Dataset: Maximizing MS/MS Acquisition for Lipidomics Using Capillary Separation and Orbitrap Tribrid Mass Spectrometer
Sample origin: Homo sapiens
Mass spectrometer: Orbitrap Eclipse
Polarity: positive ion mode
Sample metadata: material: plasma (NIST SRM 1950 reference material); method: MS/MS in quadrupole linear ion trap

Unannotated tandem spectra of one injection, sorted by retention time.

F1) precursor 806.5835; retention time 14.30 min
Ion m/z | height
71.0711 | 18
82.9570 | 15
87.0220 | 32
89.0300 | 100
133.0880 | 77
184.0680 | 51
577.0110 | 18
620.7581 | 14
778.1400 | 13
788.1720 | 16

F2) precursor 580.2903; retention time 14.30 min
Ion m/z | height
104.0381 | 8
111.0671 | 7
119.0691 | 13
133.0681 | 100
134.1060 | 8
278.9821 | 23
301.1620 | 22
302.1410 | 24
411.0100 | 9
429.2840 | 18

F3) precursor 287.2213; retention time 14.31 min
Ion m/z | height
69.0170 | 51
83.0410 | 29
99.0060 | 66
109.1450 | 26
111.1390 | 55
161.0280 | 38
175.0341 | 39
227.1690 | 39
241.2620 | 35
269.1810 | 100

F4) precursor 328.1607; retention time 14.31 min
Ion m/z | height
56.9610 | 12
69.0141 | 12
85.0710 | 12
98.9910 | 34
123.0760 | 18
195.1160 | 17
221.0690 | 100
225.0310 | 44
239.1521 | 98
271.9741 | 11

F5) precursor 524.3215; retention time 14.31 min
Ion m/z | height
55.8950 | 31
104.1380 | 15
123.1581 | 100
138.0640 | 34
183.9521 | 16
193.0370 | 20
255.0391 | 22
270.1211 | 13
341.2431 | 13
383.3801 | 13

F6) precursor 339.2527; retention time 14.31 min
Ion m/z | height
56.9430 | 33
68.9950 | 28
83.0321 | 32
85.0061 | 28
95.0330 | 39
111.0230 | 41
121.0570 | 24
251.1140 | 30
283.1220 | 100
321.2000 | 47

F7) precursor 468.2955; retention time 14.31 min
Ion m/z | height
86.0370 | 3
104.1081 | 12
140.9691 | 7
184.0190 | 100
257.2110 | 13
468.3020 | 9

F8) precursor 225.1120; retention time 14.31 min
Ion m/z | height
54.9220 | 90
56.9901 | 22
68.9400 | 14
78.9840 | 10
81.0561 | 40
95.0960 | 14
105.1121 | 100
109.0721 | 12
123.1121 | 9
147.0401 | 18

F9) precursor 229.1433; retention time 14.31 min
Ion m/z | height
54.9420 | 51
56.9880 | 42
69.0660 | 63
88.0890 | 27
95.0880 | 42
100.0080 | 100
108.0640 | 50
115.0970 | 27
150.9610 | 40
173.0700 | 32

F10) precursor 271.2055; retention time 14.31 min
Ion m/z | height
56.9960 | 95
69.0340 | 82
81.0640 | 90
83.0640 | 86
95.0940 | 100
97.0571 | 92
109.0940 | 66
121.0900 | 60
123.1410 | 60
229.0980 | 63

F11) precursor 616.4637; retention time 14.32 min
Ion m/z | height
85.0401 | 23
89.0080 | 90
116.9650 | 19
119.0500 | 21
133.1110 | 100
177.1070 | 40
554.0381 | 13
598.2460 | 18
599.5480 | 21
616.4610 | 73

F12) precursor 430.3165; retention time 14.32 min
Ion m/z | height
89.0170 | 24
120.9671 | 18
123.1021 | 29
133.0310 | 63
134.0900 | 39
165.0071 | 20
216.1190 | 100
315.1930 | 34
360.1700 | 42
430.3120 | 75

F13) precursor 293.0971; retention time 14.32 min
Ion m/z | height
57.0310 | 30
122.9930 | 67
124.0360 | 40
156.9310 | 7
161.0500 | 43
165.0070 | 17
174.9590 | 11
198.0491 | 9
203.1221 | 39
221.1160 | 100

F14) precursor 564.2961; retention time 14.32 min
Ion m/z | height
104.1150 | 60
119.0730 | 82
129.0030 | 13
133.0670 | 47
135.0410 | 11
146.9080 | 11
279.1250 | 53
310.1151 | 54
413.2411 | 16
505.2541 | 100

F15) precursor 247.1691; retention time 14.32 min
Ion m/z | height
56.9340 | 100
85.1091 | 38
107.0550 | 38
121.0620 | 63
133.1220 | 44
149.0271 | 47
177.0470 | 89
187.0841 | 41
219.0770 | 51
228.9290 | 33

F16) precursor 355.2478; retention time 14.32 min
Ion m/z | height
56.9291 | 29
73.0001 | 61
83.0760 | 13
90.9660 | 57
95.0960 | 13
119.1060 | 16
199.0611 | 22
231.1091 | 17
284.9880 | 100
299.2520 | 19

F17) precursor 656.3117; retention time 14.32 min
Ion m/z | height
87.0130 | 10
89.0041 | 19
133.0320 | 21
510.2141 | 10
511.1241 | 9
566.1980 | 22
567.1960 | 93
584.4610 | 7
623.2800 | 100
641.2800 | 13

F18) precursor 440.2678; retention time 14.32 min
Ion m/z | height
56.9911 | 28
71.0450 | 53
85.1040 | 25
89.0350 | 100
133.0540 | 88
177.1220 | 34
180.9151 | 18
198.9521 | 20
283.1330 | 78
423.4240 | 28

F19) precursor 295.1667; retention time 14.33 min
Ion m/z | height
56.9551 | 10
73.0310 | 22
91.0881 | 22
123.0530 | 4
133.0690 | 4
221.1340 | 7
222.0491 | 3
225.0020 | 100
226.9881 | 15
277.2260 | 5

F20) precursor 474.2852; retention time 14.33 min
Ion m/z | height
72.9700 | 15
148.9641 | 55
166.9670 | 38
221.1400 | 74
225.0031 | 86
239.1010 | 100
281.0370 | 17
295.0970 | 76
299.0360 | 86
369.1000 | 67

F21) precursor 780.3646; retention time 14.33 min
Ion m/z | height
101.1120 | 17
142.0411 | 100
184.0710 | 43
435.7030 | 22
564.9711 | 77
565.3691 | 100
597.4061 | 21
621.3850 | 91
667.2420 | 18
762.2000 | 17

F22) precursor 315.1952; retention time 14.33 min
Ion m/z | height
54.9720 | 33
56.9650 | 46
71.0571 | 34
91.0091 | 83
92.0090 | 48
121.1130 | 53
139.1210 | 84
149.0500 | 60
187.0101 | 54
203.1300 | 100

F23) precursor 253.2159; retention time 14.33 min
Ion m/z | height
56.9330 | 99
67.0440 | 39
69.0731 | 65
81.0471 | 81
95.1011 | 84
97.1280 | 46
98.9990 | 71
123.0620 | 48
140.9621 | 51
197.1250 | 100

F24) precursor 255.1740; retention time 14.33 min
Ion m/z | height
57.0000 | 42
69.0630 | 30
81.0230 | 30
83.0780 | 24
95.0551 | 25
109.1000 | 27
121.1271 | 23
156.9750 | 32
199.0660 | 100
213.0760 | 23

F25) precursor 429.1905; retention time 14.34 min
Ion m/z | height
72.9770 | 17
91.0611 | 14
99.0041 | 32
133.0300 | 100
149.0090 | 13
203.0870 | 19
204.1181 | 21
205.1290 | 14
340.9221 | 14
358.9450 | 64

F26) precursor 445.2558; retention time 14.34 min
Ion m/z | height
72.9550 | 24
91.0810 | 21
149.0511 | 21
166.9521 | 16
185.1280 | 21
186.1180 | 14
203.2030 | 84
204.1900 | 49
341.0410 | 17
359.0200 | 100

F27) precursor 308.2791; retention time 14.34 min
Ion m/z | height
44.9030 | 22
56.9330 | 65
71.0340 | 54
85.0750 | 67
89.0780 | 100
95.0800 | 16
101.0720 | 52
132.9440 | 16
151.1120 | 59
273.2141 | 15

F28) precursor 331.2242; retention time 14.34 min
Ion m/z | height
57.0190 | 17
91.0021 | 23
99.0090 | 100
108.0050 | 20
109.1141 | 18
111.1260 | 15
177.0110 | 17
201.1900 | 17
268.2540 | 19
271.0940 | 39

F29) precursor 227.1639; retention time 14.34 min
Ion m/z | height
54.9561 | 100
57.0181 | 13
69.0280 | 10
73.0011 | 18
83.0540 | 43
97.0960 | 7
109.0500 | 7
121.1261 | 8
123.0910 | 7
209.2320 | 11

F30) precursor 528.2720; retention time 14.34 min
Ion m/z | height
71.0101 | 28
85.1080 | 41
89.0150 | 91
102.0830 | 31
103.0090 | 29
133.1060 | 100
177.0851 | 55
371.2690 | 22
387.3091 | 30
511.3411 | 20

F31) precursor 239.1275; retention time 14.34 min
Ion m/z | height
44.9021 | 27
56.9420 | 40
72.9471 | 23
81.0410 | 24
89.0690 | 24
91.0130 | 66
105.0800 | 39
119.0240 | 100
123.1140 | 36
221.0311 | 80

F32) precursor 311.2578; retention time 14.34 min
Ion m/z | height
56.9480 | 13
73.0061 | 17
91.0980 | 19
199.0800 | 9
221.0510 | 67
225.0181 | 43
227.1320 | 8
239.0370 | 100
255.0681 | 27
293.1331 | 6

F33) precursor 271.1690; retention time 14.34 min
Ion m/z | height
56.9470 | 79
69.0170 | 70
71.0931 | 51
81.0561 | 86
83.0040 | 69
95.0960 | 100
97.0600 | 73
109.0960 | 79
121.0751 | 61
123.1330 | 47

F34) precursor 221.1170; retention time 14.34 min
Ion m/z | height
57.0300 | 12
72.9741 | 84
73.9941 | 46
86.9800 | 12
91.0891 | 100
92.0790 | 56
94.9751 | 10
138.0921 | 15
162.0011 | 12
180.1040 | 20

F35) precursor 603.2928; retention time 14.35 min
Ion m/z | height
119.0240 | 18
133.1540 | 26
154.9600 | 54
189.2220 | 30
203.1140 | 24
269.2031 | 73
287.2440 | 100
317.0690 | 19
361.2740 | 48
603.2891 | 45

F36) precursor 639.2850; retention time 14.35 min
Ion m/z | height
184.0821 | 7
313.2150 | 9
361.3740 | 8
509.0170 | 10
527.0600 | 23
565.1840 | 35
582.1791 | 7
583.1611 | 55
621.2240 | 100
639.2790 | 79

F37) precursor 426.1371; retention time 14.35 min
Ion m/z | height
89.0750 | 11
102.0820 | 11
133.1490 | 8
211.0350 | 10
227.1960 | 9
229.0050 | 100
270.9850 | 72
285.1030 | 8
289.0211 | 12
348.9730 | 7

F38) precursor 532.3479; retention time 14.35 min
Ion m/z | height
89.0820 | 53
133.0780 | 55
159.0300 | 61
164.9780 | 32
233.1620 | 38
277.2880 | 59
395.1750 | 41
403.1140 | 36
515.3871 | 37
532.3500 | 100

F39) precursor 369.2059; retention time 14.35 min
Ion m/z | height
119.1060 | 100
120.1040 | 63
148.9810 | 16
149.9430 | 10
167.0410 | 16
167.9931 | 8
299.0830 | 6
300.0251 | 22
328.0211 | 10

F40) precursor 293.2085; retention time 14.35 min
Ion m/z | height
123.0080 | 100
149.0000 | 8
197.1030 | 17

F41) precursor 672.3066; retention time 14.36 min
Ion m/z | height
509.2190 | 11
525.1600 | 35
565.2191 | 91
567.2100 | 10
581.2590 | 67
599.2320 | 38
621.3850 | 100
623.3080 | 19
637.2690 | 20
655.3620 | 54

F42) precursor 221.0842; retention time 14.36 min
Ion m/z | height
57.0461 | 6
73.0171 | 13
75.0560 | 5
91.0641 | 13
93.0841 | 8
107.1301 | 5
121.1190 | 6
149.0390 | 100
177.0811 | 6
209.0591 | 7

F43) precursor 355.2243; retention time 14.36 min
Ion m/z | height
56.9930 | 29
72.9250 | 59
91.0500 | 68
119.0270 | 10
175.0011 | 19
199.0921 | 20
231.0110 | 20
269.0100 | 14
284.9940 | 100
299.1180 | 28

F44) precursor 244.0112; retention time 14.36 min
Ion m/z | height
54.9861 | 71
72.9700 | 26
82.9930 | 100
85.0220 | 7
102.1220 | 6
111.9881 | 10
159.9980 | 27
188.1770 | 7
216.0690 | 15
226.1710 | 9

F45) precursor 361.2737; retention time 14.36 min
Ion m/z | height
56.9821 | 6
69.0680 | 6
123.1190 | 8
129.0031 | 100
133.0951 | 7
157.0000 | 10
185.0410 | 66
203.1860 | 7
301.1650 | 10
343.2430 | 6

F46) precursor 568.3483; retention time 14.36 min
Ion m/z | height
104.1190 | 20
123.0380 | 16
124.0881 | 38
138.1360 | 20
184.0480 | 46
256.1100 | 16
269.9790 | 28
281.2151 | 17
354.1801 | 100
411.9290 | 13

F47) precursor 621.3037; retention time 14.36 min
Ion m/z | height
89.0390 | 6
133.0400 | 9
154.9470 | 5
203.0670 | 5
269.1760 | 8
287.2800 | 5
361.3210 | 22
393.1170 | 5
509.1841 | 41
565.2150 | 100

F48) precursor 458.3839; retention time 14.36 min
Ion m/z | height
89.0841 | 33
102.0561 | 31
103.0240 | 21
109.1471 | 33
119.1301 | 60
127.0250 | 100
181.1010 | 36
199.0591 | 26
203.1011 | 34
387.3960 | 26

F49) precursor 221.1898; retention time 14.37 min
Ion m/z | height
57.0090 | 8
72.9710 | 37
91.0291 | 100
94.9940 | 15
105.0790 | 8
136.9921 | 10
143.0230 | 5
161.0211 | 10
164.9991 | 10
179.1201 | 12

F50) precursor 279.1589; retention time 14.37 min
Ion m/z | height
56.9911 | 100
68.9631 | 62
95.0730 | 54
107.0581 | 54
109.0510 | 53
135.0511 | 60
148.9371 | 56
149.9230 | 79
150.9901 | 81
267.0211 | 80

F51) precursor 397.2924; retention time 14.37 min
Ion m/z | height
60.0920 | 17
85.0070 | 100
102.1400 | 3
119.0861 | 8
123.1531 | 3
135.0410 | 4
144.0900 | 4
219.1571 | 4
237.2661 | 5
339.3880 | 14

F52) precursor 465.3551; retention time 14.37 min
Ion m/z | height
123.0730 | 37
195.1791 | 47
353.1480 | 75
360.9620 | 40
362.0421 | 100
409.1060 | 63
419.3130 | 45
429.2801 | 52
431.9930 | 55
447.2560 | 54

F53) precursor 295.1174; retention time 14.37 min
Ion m/z | height
57.0140 | 11
72.9700 | 26
91.0731 | 22
95.0900 | 4
123.0560 | 5
133.0211 | 4
221.0650 | 7
224.9680 | 100
226.9930 | 17
277.1440 | 5

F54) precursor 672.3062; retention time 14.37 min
Ion m/z | height
526.0020 | 18
526.3160 | 19
565.2510 | 16
566.2730 | 92
582.2110 | 65
600.2521 | 31
622.3391 | 100
624.3400 | 21
638.3610 | 21
656.3390 | 58

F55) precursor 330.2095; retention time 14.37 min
Ion m/z | height
91.0380 | 100
97.0061 | 12
98.9860 | 26
123.0721 | 15
137.0080 | 18
148.9680 | 52
187.1481 | 20
188.0670 | 24
200.9790 | 34
241.1220 | 26

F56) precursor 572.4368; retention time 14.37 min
Ion m/z | height
71.0850 | 26
85.0810 | 34
88.9950 | 100
119.0750 | 31
120.0571 | 9
133.0181 | 91
177.0580 | 34
184.0620 | 15
415.1340 | 14
555.8251 | 10

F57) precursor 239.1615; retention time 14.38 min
Ion m/z | height
57.0391 | 47
73.0310 | 28
89.0041 | 21
91.0701 | 77
95.0610 | 26
105.0030 | 55
119.0480 | 95
123.0311 | 33
137.1000 | 24
221.1060 | 100

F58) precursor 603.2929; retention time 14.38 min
Ion m/z | height
121.1601 | 28
123.0411 | 41
133.0430 | 32
154.9530 | 100
204.2061 | 38
270.2031 | 80
287.2160 | 79
288.3190 | 98
362.3281 | 73
390.2010 | 32

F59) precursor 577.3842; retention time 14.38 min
Ion m/z | height
71.0001 | 23
89.0350 | 86
133.0390 | 100
177.1040 | 31
184.1200 | 66
234.1700 | 21
277.2761 | 45
278.2671 | 46
448.1950 | 20
560.3771 | 25

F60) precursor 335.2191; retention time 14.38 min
Ion m/z | height
56.9160 | 53
70.9701 | 52
89.0230 | 100
95.0970 | 28
109.0610 | 26
133.0090 | 46
149.1061 | 38
195.0661 | 26
294.0610 | 40
317.2850 | 42
